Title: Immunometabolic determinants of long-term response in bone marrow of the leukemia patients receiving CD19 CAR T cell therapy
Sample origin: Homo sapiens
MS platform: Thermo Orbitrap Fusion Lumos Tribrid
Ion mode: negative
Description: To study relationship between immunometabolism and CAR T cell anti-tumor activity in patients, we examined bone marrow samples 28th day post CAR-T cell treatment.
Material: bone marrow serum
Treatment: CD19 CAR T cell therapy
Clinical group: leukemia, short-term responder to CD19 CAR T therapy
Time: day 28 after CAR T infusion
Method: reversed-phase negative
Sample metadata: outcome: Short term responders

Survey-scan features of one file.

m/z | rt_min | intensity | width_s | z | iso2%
1010.4190 | 5.62 | 2.9e5 | 2 | 1 | -
504.7060 | 5.62 | 2.4e5 | 2 | 2 | -
221.8426 | 5.63 | 1.8e5 | 13 | - | -
229.8743 | 5.63 | 1.7e5 | 15 | - | -
451.1475 | 5.64 | 2.3e5 | 2 | - | -
278.1146 | 5.65 | 6.4e5 | 3 | 1 | -
257.8193 | 5.66 | 3.9e5 | 13 | - | -
205.8398 | 5.66 | 3.5e5 | 12 | - | -
207.8368 | 5.66 | 3.0e5 | 12 | - | -
215.8685 | 5.66 | 2.6e5 | 13 | - | -
219.8455 | 5.68 | 2.8e5 | 13 | - | -
255.8223 | 5.69 | 3.3e5 | 13 | - | -
317.0793 | 5.69 | 2.6e5 | 3 | - | -
693.8013 | 5.70 | 2.6e5 | 2 | 2 | -
213.0339 | 5.70 | 2.0e5 | 2 | - | -
224.9885 | 5.72 | 9.0e5 | 4 | - | -
185.0432 | 5.72 | 8.2e5 | 4 | 1 | -
298.9890 | 5.72 | 3.7e5 | 3 | - | -
261.9781 | 5.72 | 2.8e5 | 3 | - | -
247.0137 | 5.72 | 2.8e5 | 4 | - | -
257.1008 | 5.72 | 2.5e5 | 3 | - | -
175.0143 | 5.72 | 2.0e5 | 3 | - | -
325.0411 | 5.72 | 1.8e5 | 3 | - | -
149.0277 | 5.75 | 2.2e5 | 3 | - | -
343.1275 | 5.75 | 1.8e5 | 3 | - | -
942.3439 | 5.76 | 1.1e6 | 3 | 1 | 14
145.0505 | 5.76 | 9.7e5 | 3 | 1 | -
329.0262 | 5.76 | 4.8e5 | 3 | 1 | -
425.0086 | 5.76 | 4.4e5 | 4 | 1 | -
481.6595 | 5.76 | 3.4e5 | 2 | 2 | -
339.0573 | 5.76 | 3.4e5 | 4 | 1 | -
513.1099 | 5.76 | 2.9e5 | 3 | - | -
497.0682 | 5.76 | 2.7e5 | 2 | - | -
394.0104 | 5.76 | 2.2e5 | 3 | 1 | -
311.0154 | 5.76 | 1.7e5 | 3 | - | -
261.0410 | 5.77 | 1.2e6 | 3 | 1 | 33
116.0505 | 5.77 | 1.1e6 | 3 | - | -
655.2267 | 5.77 | 8.1e5 | 2 | - | -
349.0126 | 5.77 | 6.1e5 | 3 | 1 | 21
331.0216 | 5.77 | 6.0e5 | 3 | 1 | 8
